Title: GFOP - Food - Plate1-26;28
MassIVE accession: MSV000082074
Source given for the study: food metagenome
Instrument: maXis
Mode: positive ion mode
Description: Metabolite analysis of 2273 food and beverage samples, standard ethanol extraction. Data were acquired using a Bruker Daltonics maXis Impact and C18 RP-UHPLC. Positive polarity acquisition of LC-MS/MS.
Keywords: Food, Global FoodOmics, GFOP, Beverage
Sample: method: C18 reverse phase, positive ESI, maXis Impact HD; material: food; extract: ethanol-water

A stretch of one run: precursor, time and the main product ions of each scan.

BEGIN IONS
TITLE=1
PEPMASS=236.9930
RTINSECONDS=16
103.0106 342
132.9841 999
146.9957 120
156.9846 207
174.9930 56
218.9825 56
236.9931 167
END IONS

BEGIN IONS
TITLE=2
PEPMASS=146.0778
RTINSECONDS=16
82.0633 879
84.0795 149
100.0735 999
118.0844 62
144.0955 72
146.0774 141
END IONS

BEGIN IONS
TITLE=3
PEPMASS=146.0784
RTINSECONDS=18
82.0637 999
83.0658 45
84.0794 110
100.0736 758
144.0979 89
146.0771 74
END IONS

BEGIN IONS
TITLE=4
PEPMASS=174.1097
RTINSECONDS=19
68.9960 200
70.0646 43
82.0643 570
87.0069 41
100.0737 999
101.0791 72
111.0062 365
128.0693 193
139.0017 124
146.0751 76
174.1094 97
END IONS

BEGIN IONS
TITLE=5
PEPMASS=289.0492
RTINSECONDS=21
129.0168 86
130.0480 85
133.0756 86
138.9989 101
145.0737 111
149.0689 111
163.0848 186
175.0842 187
186.0729 182
189.1014 161
191.0809 121
199.0542 173
217.0951 152
253.1172 79
256.1169 88
271.1239 99
287.1157 119
289.0492 999
END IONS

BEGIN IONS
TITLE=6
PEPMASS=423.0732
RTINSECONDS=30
111.0060 141
129.0161 592
139.0009 659
140.0051 65
143.0318 444
157.0120 284
166.0840 62
171.0258 47
185.0422 207
203.0533 360
213.0381 103
215.0123 214
229.0304 999
230.0336 79
231.0477 283
231.0814 130
249.0564 108
421.0922 114
END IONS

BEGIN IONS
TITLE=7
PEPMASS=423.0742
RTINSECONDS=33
75.0419 83
111.0059 263
120.0797 68
129.0166 589
139.0008 999
143.0322 462
144.0359 63
157.0126 304
185.0430 207
186.0511 50
203.0520 474
213.0368 122
215.0135 85
229.0301 296
231.0494 345
231.0828 59
249.0598 87
421.0914 104
END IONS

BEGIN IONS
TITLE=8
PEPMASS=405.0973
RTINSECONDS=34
129.0185 56
139.0008 52
167.0299 77
185.0406 63
215.0140 999
216.0165 48
227.0511 123
243.0460 74
269.0628 138
297.0620 48
313.0483 58
315.1005 88
341.0463 145
359.0553 861
360.0611 87
387.0842 67
405.0986 611
END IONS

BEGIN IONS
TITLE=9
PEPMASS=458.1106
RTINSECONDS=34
120.0776 111
129.0177 357
139.0016 400
143.0321 222
157.0119 213
185.0416 305
203.0528 832
204.0558 92
213.0337 102
231.0485 999
232.0488 109
249.0585 787
289.0536 172
331.0666 72
359.0536 84
373.0723 114
377.0671 152
387.0514 73
END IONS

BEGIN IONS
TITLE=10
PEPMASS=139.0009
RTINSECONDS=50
68.9965 999
69.9987 52
111.0071 198
123.0893 198
124.0974 110
END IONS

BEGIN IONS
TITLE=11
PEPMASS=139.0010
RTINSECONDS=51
68.9970 999
111.0077 134
123.0893 181
124.0961 43
END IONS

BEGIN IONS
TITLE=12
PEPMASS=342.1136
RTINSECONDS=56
123.0527 57
139.0052 41
207.0726 173
278.0666 97
294.1313 58
296.0733 999
297.0726 123
342.1111 83
END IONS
